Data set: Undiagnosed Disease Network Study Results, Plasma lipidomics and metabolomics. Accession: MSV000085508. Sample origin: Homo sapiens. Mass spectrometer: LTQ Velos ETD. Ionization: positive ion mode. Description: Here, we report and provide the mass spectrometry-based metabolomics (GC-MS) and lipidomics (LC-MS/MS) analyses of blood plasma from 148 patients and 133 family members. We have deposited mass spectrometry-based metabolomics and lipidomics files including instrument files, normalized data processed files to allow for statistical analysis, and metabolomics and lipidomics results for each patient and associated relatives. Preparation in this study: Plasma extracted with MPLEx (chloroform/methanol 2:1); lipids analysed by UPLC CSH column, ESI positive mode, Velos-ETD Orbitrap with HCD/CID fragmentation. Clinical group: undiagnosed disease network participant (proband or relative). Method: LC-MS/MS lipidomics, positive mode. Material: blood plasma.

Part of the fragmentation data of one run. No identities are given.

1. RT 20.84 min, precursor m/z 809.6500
++++ (50-100%)	750.464 / 749.470 / 184.006
++ (5-20%)	791.594 / 626.469 / 625.472

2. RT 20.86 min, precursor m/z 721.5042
++++ (50-100%)	184.073
+++ (20-50%)	185.077
++ (5-20%)	186.077

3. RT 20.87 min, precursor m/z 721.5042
++++ (50-100%)	183.995
+++ (20-50%)	184.988
++ (5-20%)	481.357 / 186.039
+ (0-5%)	597.517 / 596.562 / 480.352 / 478.340 / 186.952

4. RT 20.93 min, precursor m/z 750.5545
++++ (50-100%)	663.360 / 390.213 / 183.974
+++ (20-50%)	626.466 / 392.208
++ (5-20%)	732.459 / 707.427 / 625.620 / 609.456 / 607.346 / 361.310 / 186.089 / 185.084
+ (0-5%)	603.503 / 387.277 / 364.281 / 359.270

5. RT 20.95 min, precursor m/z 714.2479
++++ (50-100%)	236.981
++ (5-20%)	444.962 / 370.992 / 354.972 / 311.016 / 206.950
+ (0-5%)	607.066 / 532.983 / 459.019 / 428.926 / 384.986 / 222.965

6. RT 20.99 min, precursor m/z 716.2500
++++ (50-100%)	237.079
+++ (20-50%)	239.076 / 238.080
+ (0-5%)	313.095 / 311.098 / 221.084

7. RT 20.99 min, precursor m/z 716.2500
++++ (50-100%)	237.111
+++ (20-50%)	239.101 / 238.097
++ (5-20%)	609.240 / 387.169 / 373.089 / 357.057 / 355.148 / 313.208 / 311.118
+ (0-5%)	535.027 / 461.168 / 447.094 / 385.201 / 372.094 / 371.188 / 312.173 / 207.154

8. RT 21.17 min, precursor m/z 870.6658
++++ (50-100%)	184.073
++ (5-20%)	569.920 / 513.831 / 477.767 / 439.652 / 414.421 / 371.079 / 330.883 / 235.088 / 219.835 / 143.844 / 113.875
+ (0-5%)	290.140 / 152.861

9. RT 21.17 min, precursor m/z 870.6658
++++ (50-100%)	812.630
+++ (20-50%)	812.009
+ (0-5%)	813.458 / 810.594 / 490.388 / 184.060

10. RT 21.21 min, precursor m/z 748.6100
++++ (50-100%)	184.017
+++ (20-50%)	185.031
++ (5-20%)	186.037

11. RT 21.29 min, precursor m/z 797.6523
++++ (50-100%)	755.381 / 183.986
++ (5-20%)	780.567 / 738.434 / 675.420 / 657.421 / 414.203 / 184.983
+ (0-5%)	779.586 / 739.501 / 505.188 / 487.118

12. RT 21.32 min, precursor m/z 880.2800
++++ (50-100%)	237.079
+++ (20-50%)	239.076 / 238.080
++ (5-20%)	311.098
+ (0-5%)	223.064 / 207.069 / 163.060

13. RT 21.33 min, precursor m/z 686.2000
++++ (50-100%)	357.067 / 355.069 / 343.015 / 342.018 / 341.017 / 221.084
+++ (20-50%)	431.086 / 429.088 / 361.026 / 360.029 / 359.028 / 356.070 / 281.051 / 225.043 / 223.080 / 207.032 / 149.045
++ (5-20%)	147.065

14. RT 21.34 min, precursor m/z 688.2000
++++ (50-100%)	357.068 / 343.015
+++ (20-50%)	433.085 / 431.086 / 361.026 / 359.063 / 358.068 / 356.070 / 345.013 / 344.016 / 342.018 / 341.017 / 223.080 / 222.084 / 221.084 / 149.045
++ (5-20%)	362.026 / 225.043

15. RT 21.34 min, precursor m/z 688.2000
++++ (50-100%)	433.036 / 432.073 / 431.069
+++ (20-50%)	430.077 / 357.068
++ (5-20%)	429.096 / 359.049 / 358.072 / 356.061 / 355.044 / 345.093 / 344.052 / 343.007 / 342.055 / 341.016
+ (0-5%)	360.992 / 222.117 / 221.122

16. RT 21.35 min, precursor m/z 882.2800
++++ (50-100%)	239.075 / 237.079
+++ (20-50%)	238.080
++ (5-20%)	240.077 / 163.060
+ (0-5%)	313.095 / 312.098 / 311.098 / 241.072 / 223.064 / 207.069

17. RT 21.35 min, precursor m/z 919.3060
++++ (50-100%)	860.688 / 859.366 / 834.618
+++ (20-50%)	861.678
++ (5-20%)	901.795 / 869.603 / 850.582 / 844.765 / 836.688 / 833.679 / 801.622 / 787.697 / 778.766 / 619.774 / 614.363 / 493.462 / 492.435 / 490.456

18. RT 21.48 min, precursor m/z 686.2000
++++ (50-100%)	357.067 / 343.015 / 341.017 / 221.084
+++ (20-50%)	431.086 / 429.089 / 361.026 / 360.029 / 359.028 / 356.070 / 355.070 / 342.018 / 281.051 / 225.043 / 223.080 / 149.045 / 147.066
++ (5-20%)	402.981

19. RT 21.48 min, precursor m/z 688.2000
++++ (50-100%)	357.067 / 343.015
+++ (20-50%)	433.086 / 432.088 / 431.086 / 361.026 / 359.064 / 358.068 / 345.013 / 344.015 / 342.018 / 341.017 / 223.080 / 221.084 / 149.045
++ (5-20%)	362.025 / 360.029 / 356.069

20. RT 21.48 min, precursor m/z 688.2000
++++ (50-100%)	433.014 / 432.001 / 431.016
+++ (20-50%)	430.037 / 356.987 / 343.016
++ (5-20%)	429.034 / 359.017 / 358.049 / 356.026 / 355.075 / 345.028 / 343.954 / 341.993 / 340.921
+ (0-5%)	223.068 / 222.042 / 221.172

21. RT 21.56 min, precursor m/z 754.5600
++++ (50-100%)	394.204 / 393.216 / 392.238
+++ (20-50%)	736.485 / 362.201
++ (5-20%)	735.542 / 363.192 / 361.175
+ (0-5%)	295.247

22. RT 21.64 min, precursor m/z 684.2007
++++ (50-100%)	359.028 / 355.070 / 341.018
+++ (20-50%)	429.088 / 225.043 / 221.084 / 149.045
++ (5-20%)	475.003 / 400.984 / 299.062 / 285.010 / 281.051 / 266.999 / 239.095 / 223.064 / 207.032 / 147.066
+ (0-5%)	418.995

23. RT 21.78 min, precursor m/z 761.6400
++++ (50-100%)	183.993
+++ (20-50%)	184.997
++ (5-20%)	743.580 / 186.010

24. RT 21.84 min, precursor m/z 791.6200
++++ (50-100%)	184.073
+++ (20-50%)	185.077
++ (5-20%)	186.078
+ (0-5%)	125.000

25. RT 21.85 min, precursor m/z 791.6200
++++ (50-100%)	183.974
+++ (20-50%)	184.970
++ (5-20%)	185.966

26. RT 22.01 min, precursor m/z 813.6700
++++ (50-100%)	184.030
+++ (20-50%)	185.055
++ (5-20%)	795.656 / 186.041
+ (0-5%)	794.671

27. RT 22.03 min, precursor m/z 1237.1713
++++ (50-100%)	1202.795 / 1188.880
+++ (20-50%)	1220.890 / 1130.977 / 1114.966 / 1100.866
++ (5-20%)	1204.917 / 1130.043 / 1113.949 / 1026.976 / 1012.906
+ (0-5%)	1219.180 / 1131.661 / 1101.728 / 1100.219 / 815.669

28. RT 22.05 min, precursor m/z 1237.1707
++++ (50-100%)	1201.951 / 1187.963 / 1113.962
+++ (20-50%)	1129.990 / 1099.942
++ (5-20%)	1220.095 / 1219.383 / 1204.066 / 1186.944 / 1129.205 / 1112.901 / 1099.247 / 1025.818
+ (0-5%)	1222.352 / 1202.918 / 1131.622 / 937.980 / 891.971

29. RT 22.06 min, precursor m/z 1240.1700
++++ (50-100%)	1204.994 / 1190.994 / 1133.007 / 1116.964
+++ (20-50%)	1222.876 / 1206.872 / 1132.314 / 1102.937
++ (5-20%)	1190.148 / 1130.904 / 1116.146 / 1115.176 / 1102.033 / 1100.915 / 1028.975 / 1028.007 / 1014.791 / 807.743

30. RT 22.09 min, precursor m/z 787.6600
++++ (50-100%)	184.006
+++ (20-50%)	185.013
++ (5-20%)	769.632 / 768.556 / 186.033

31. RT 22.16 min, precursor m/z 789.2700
++++ (50-100%)	237.066 / 184.024
+++ (20-50%)	238.039
++ (5-20%)	372.090 / 371.091 / 356.062 / 355.059 / 312.214 / 311.057 / 207.019 / 185.040
+ (0-5%)	608.165 / 460.067 / 446.085 / 445.033 / 386.165 / 385.095 / 208.114

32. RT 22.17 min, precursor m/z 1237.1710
++++ (50-100%)	1222.210 / 1204.159 / 1189.969 / 1116.093 / 1101.993
+++ (20-50%)	1206.045 / 1190.578 / 1189.195 / 1132.223 / 1027.963
++ (5-20%)	1221.132 / 1203.337 / 1131.284 / 1115.279 / 1114.022 / 1101.119 / 1027.009 / 1013.978

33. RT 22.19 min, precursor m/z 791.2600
++++ (50-100%)	238.080 / 237.079
+++ (20-50%)	239.076 / 184.073
++ (5-20%)	240.077 / 186.077 / 185.077
+ (0-5%)	313.094 / 312.099 / 311.097 / 221.083 / 207.069 / 207.032 / 163.061

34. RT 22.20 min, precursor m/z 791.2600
++++ (50-100%)	238.102 / 237.070
+++ (20-50%)	240.055 / 239.096
++ (5-20%)	610.224 / 447.150 / 446.180 / 373.157 / 372.080 / 357.119 / 356.151 / 313.144 / 312.169 / 311.178 / 208.046 / 207.060 / 185.078 / 184.075

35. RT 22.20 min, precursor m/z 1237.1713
++++ (50-100%)	1221.099 / 1189.006 / 1101.031
+++ (20-50%)	1205.113 / 1203.231 / 1115.066
++ (5-20%)	1204.404 / 1202.543 / 1130.952 / 1114.187 / 1099.875 / 1027.053
+ (0-5%)	1219.732 / 1117.023 / 1026.086 / 1013.066 / 1011.936 / 938.944

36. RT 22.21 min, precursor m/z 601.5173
++++ (50-100%)	601.513 / 545.480 / 527.469
+++ (20-50%)	583.517 / 509.472 / 339.329 / 319.296 / 265.296 / 263.237 / 245.223
++ (5-20%)	503.424 / 433.383 / 337.282 / 335.292 / 321.289 / 247.228 / 149.100 / 135.012

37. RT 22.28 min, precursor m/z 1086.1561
++++ (50-100%)	1068.956 / 1052.968
+++ (20-50%)	964.943
+ (0-5%)	891.034

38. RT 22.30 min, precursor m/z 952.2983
++++ (50-100%)	903.183
+++ (20-50%)	237.060
++ (5-20%)	902.330 / 681.092
+ (0-5%)	607.120 / 311.107

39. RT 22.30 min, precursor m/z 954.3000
++++ (50-100%)	237.079
+++ (20-50%)	238.080
++ (5-20%)	311.098 / 239.076
+ (0-5%)	312.098 / 223.064 / 207.069 / 163.060

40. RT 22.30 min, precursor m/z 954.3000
++++ (50-100%)	905.111
+++ (20-50%)	904.252
++ (5-20%)	237.004
+ (0-5%)	683.067 / 682.104 / 238.988 / 238.035

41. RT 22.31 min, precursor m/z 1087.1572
++++ (50-100%)	1072.074 / 1056.112
+++ (20-50%)	967.993
++ (5-20%)	1071.056 / 1054.851 / 967.149
+ (0-5%)	1074.499 / 1056.740 / 894.111 / 880.062 / 877.823 / 342.984

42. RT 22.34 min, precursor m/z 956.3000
++++ (50-100%)	237.079
+++ (20-50%)	239.076 / 238.080
++ (5-20%)	240.077 / 163.060
+ (0-5%)	313.095 / 312.099 / 311.097 / 241.071 / 223.064 / 207.068

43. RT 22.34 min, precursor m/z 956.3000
++++ (50-100%)	907.194
++ (5-20%)	906.361 / 239.087 / 237.087
+ (0-5%)	685.140 / 238.107

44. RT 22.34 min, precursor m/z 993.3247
++++ (50-100%)	905.064
++ (5-20%)	830.972 / 817.039 / 743.115
+ (0-5%)	697.205 / 609.006 / 221.105

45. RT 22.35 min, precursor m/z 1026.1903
++++ (50-100%)	728.922 / 221.084 / 149.045
+++ (20-50%)	742.974 / 654.903 / 594.937 / 534.969 / 460.951 / 400.984 / 147.065
++ (5-20%)	668.955 / 608.988 / 475.002 / 341.018 / 299.061 / 281.051 / 239.095 / 225.043

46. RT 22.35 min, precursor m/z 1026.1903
++++ (50-100%)	992.931
+++ (20-50%)	904.923
++ (5-20%)	1008.918
+ (0-5%)	830.943 / 816.906

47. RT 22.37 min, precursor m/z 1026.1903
++++ (50-100%)	995.030
+++ (20-50%)	907.007
++ (5-20%)	1011.039 / 993.943
+ (0-5%)	921.066 / 906.116 / 833.029 / 819.019

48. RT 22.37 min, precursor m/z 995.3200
++++ (50-100%)	907.009
++ (5-20%)	905.863 / 905.017 / 832.931 / 832.171 / 819.053 / 758.999
+ (0-5%)	770.957 / 744.950 / 728.889 / 714.288 / 683.044 / 491.005 / 360.926 / 355.009 / 221.043

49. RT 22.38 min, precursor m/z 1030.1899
++++ (50-100%)	997.002
+++ (20-50%)	908.977
++ (5-20%)	1012.934 / 996.109 / 908.004
+ (0-5%)	907.111

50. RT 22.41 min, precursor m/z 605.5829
++++ (50-100%)	588.425 / 570.463 / 346.268 / 299.178
++ (5-20%)	569.530
+ (0-5%)	586.743 / 345.372 / 300.142

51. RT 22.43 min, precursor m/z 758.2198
++++ (50-100%)	415.036 / 341.017 / 281.051
+++ (20-50%)	359.028 / 355.069 / 299.061 / 225.043 / 221.084 / 149.045 / 147.065
++ (5-20%)	475.003 / 429.088 / 344.976 / 326.965 / 285.009 / 266.999 / 239.095 / 207.032

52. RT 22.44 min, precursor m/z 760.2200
++++ (50-100%)	341.017 / 281.051 / 221.084 / 149.045
+++ (20-50%)	417.034 / 415.036 / 361.026 / 359.028 / 357.067 / 355.069 / 343.015 / 342.018 / 301.059 / 299.061 / 283.048 / 282.051 / 225.043 / 147.065

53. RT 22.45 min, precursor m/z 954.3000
++++ (50-100%)	237.079
+++ (20-50%)	238.079
++ (5-20%)	311.097 / 239.076
+ (0-5%)	313.095 / 312.100 / 223.063 / 207.068 / 163.060

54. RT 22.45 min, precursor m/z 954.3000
++++ (50-100%)	905.155
++ (5-20%)	904.062 / 683.236 / 237.122
+ (0-5%)	682.247 / 609.198 / 239.135 / 238.071

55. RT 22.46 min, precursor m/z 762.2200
++++ (50-100%)	417.034 / 357.068 / 343.015 / 301.059 / 283.048 / 282.051 / 281.051 / 221.084 / 149.045
+++ (20-50%)	361.026 / 344.016 / 342.018 / 341.018 / 299.062 / 223.080 / 184.073 / 151.041 / 147.065

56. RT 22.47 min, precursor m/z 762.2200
++++ (50-100%)	507.046 / 506.062 / 505.044 / 431.086 / 283.027 / 282.026 / 281.005
+++ (20-50%)	433.031 / 432.029 / 430.054 / 285.103 / 284.081
++ (5-20%)	638.618 / 504.091 / 417.076 / 357.026 / 343.000 / 300.972

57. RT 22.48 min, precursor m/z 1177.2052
++++ (50-100%)	1142.921 / 1128.922 / 1040.891
+++ (20-50%)	966.909
++ (5-20%)	1160.846 / 1145.064 / 1071.013 / 1054.872 / 1039.963 / 952.768 / 792.454
+ (0-5%)	1144.028 / 1057.099 / 984.871 / 964.827 / 906.996 / 892.947 / 877.065

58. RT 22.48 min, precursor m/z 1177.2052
++++ (50-100%)	1142.136 / 1127.935 / 1040.043
+++ (20-50%)	1054.035
++ (5-20%)	1160.205 / 1144.259 / 1141.459 / 1070.101 / 1039.018 / 965.915 / 951.927
+ (0-5%)	1056.214 / 1041.176 / 950.940 / 892.084 / 877.928 / 816.877 / 460.834

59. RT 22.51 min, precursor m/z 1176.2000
++++ (50-100%)	1140.987 / 1038.922
+++ (20-50%)	1127.052
++ (5-20%)	1159.084 / 1143.144 / 1126.191 / 1068.924 / 1052.971 / 965.058 / 950.855 / 876.869 / 862.806
+ (0-5%)	890.861 / 830.994 / 817.036 / 742.997 / 682.944 / 355.068

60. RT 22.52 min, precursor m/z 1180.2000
++++ (50-100%)	1145.007
+++ (20-50%)	1130.874 / 1042.969
++ (5-20%)	1163.112 / 1162.294 / 1146.969 / 1146.089 / 1129.834 / 1059.106 / 1057.057 / 1041.971 / 968.985 / 967.839 / 954.984 / 820.078 / 793.334
+ (0-5%)	885.469 / 881.028

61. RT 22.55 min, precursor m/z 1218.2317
++++ (50-100%)	819.053
+++ (20-50%)	789.062
++ (5-20%)	1159.857 / 1129.982 / 936.021 / 917.243 / 832.383 / 796.500

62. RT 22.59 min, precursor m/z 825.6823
++++ (50-100%)	184.052
+++ (20-50%)	766.562
++ (5-20%)	807.689 / 765.600
+ (0-5%)	795.855 / 642.657 / 184.899

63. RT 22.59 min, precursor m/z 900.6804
++++ (50-100%)	183.987
+++ (20-50%)	882.564
++ (5-20%)	883.513 / 842.559 / 841.557 / 840.483 / 590.477
+ (0-5%)	881.639 / 781.489 / 778.505 / 717.679 / 617.669 / 616.531 / 603.487 / 543.427 / 542.391

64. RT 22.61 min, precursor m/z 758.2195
++++ (50-100%)	415.036 / 341.017 / 281.051 / 221.084
+++ (20-50%)	359.028 / 355.069 / 299.061 / 225.043 / 149.045 / 147.066
++ (5-20%)	429.088 / 344.976 / 326.966 / 285.010 / 266.999 / 239.095 / 207.032 / 184.073

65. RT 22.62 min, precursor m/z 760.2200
++++ (50-100%)	341.018 / 281.051 / 184.073 / 149.045
+++ (20-50%)	417.034 / 415.036 / 359.028 / 357.067 / 355.069 / 343.015 / 342.018 / 299.061 / 283.048 / 282.051 / 225.043 / 221.084 / 147.065
++ (5-20%)	301.059

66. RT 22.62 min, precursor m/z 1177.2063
++++ (50-100%)	1142.948
+++ (20-50%)	1161.195 / 1144.980 / 1128.842 / 1040.881
++ (5-20%)	1071.042 / 1070.080 / 1055.006 / 1054.173 / 981.086 / 952.934 / 833.035
+ (0-5%)	1159.531 / 1143.860 / 1129.641 / 965.795 / 893.150 / 876.953

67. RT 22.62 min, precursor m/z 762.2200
++++ (50-100%)	638.584
+++ (20-50%)	184.073
++ (5-20%)	419.031 / 417.034 / 361.025 / 357.067 / 343.015 / 341.017 / 301.058 / 284.048 / 283.048 / 282.051 / 281.051 / 223.081 / 221.084 / 149.045 / 147.065 / 146.981

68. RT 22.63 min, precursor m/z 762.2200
++++ (50-100%)	638.594
++ (5-20%)	507.097 / 506.137 / 505.074 / 433.084 / 431.177 / 283.089 / 282.105 / 281.124 / 184.011
+ (0-5%)	504.219 / 503.132 / 432.087 / 430.159 / 357.142 / 343.127 / 285.052 / 284.120

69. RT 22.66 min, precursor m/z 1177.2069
++++ (50-100%)	1160.043 / 1142.094 / 1128.124 / 1039.945
+++ (20-50%)	966.093
++ (5-20%)	1161.275 / 1144.430 / 1143.781 / 1135.374 / 1126.965 / 1087.489 / 1070.144 / 1055.220 / 1054.054 / 1035.708 / 965.023 / 951.971 / 950.940

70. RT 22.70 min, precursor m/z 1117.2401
++++ (50-100%)	262.253
+++ (20-50%)	263.256
++ (5-20%)	928.293 / 885.957 / 882.668 / 861.071 / 575.765 / 569.986 / 502.790 / 354.238 / 282.288 / 281.267 / 280.263 / 264.269 / 251.255 / 250.251 / 221.085 / 203.145

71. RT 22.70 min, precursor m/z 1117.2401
++++ (50-100%)	1011.079 / 994.914
+++ (20-50%)	1100.936 / 1069.148 / 907.032 / 631.577 / 613.621
++ (5-20%)	1085.051 / 1083.123 / 1010.012 / 981.020 / 956.575 / 955.678 / 893.016 / 793.559 / 630.598 / 612.758 / 262.264

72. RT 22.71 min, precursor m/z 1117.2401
++++ (50-100%)	262.253
++ (5-20%)	630.623 / 280.264 / 264.265 / 263.256 / 250.251
+ (0-5%)	1113.427 / 1090.452 / 1078.262 / 919.003 / 664.661 / 593.214 / 341.343 / 320.789 / 312.107 / 242.809 / 224.899 / 221.084

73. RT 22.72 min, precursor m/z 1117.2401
++++ (50-100%)	1009.935 / 994.104 / 630.608
+++ (20-50%)	1068.108 / 954.686 / 612.607 / 262.296
++ (5-20%)	1100.304 / 1084.040 / 1082.149 / 1067.217 / 993.187 / 980.094 / 979.428 / 955.613 / 906.054 / 631.661 / 613.706

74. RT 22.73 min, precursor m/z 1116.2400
++++ (50-100%)	1067.033 / 1008.938 / 993.097 / 630.595
+++ (20-50%)	1099.013 / 979.065 / 904.891 / 612.537 / 262.197
++ (5-20%)	1083.178 / 1081.123 / 992.431 / 954.767 / 890.932 / 792.611 / 614.668
+ (0-5%)	600.611 / 429.032
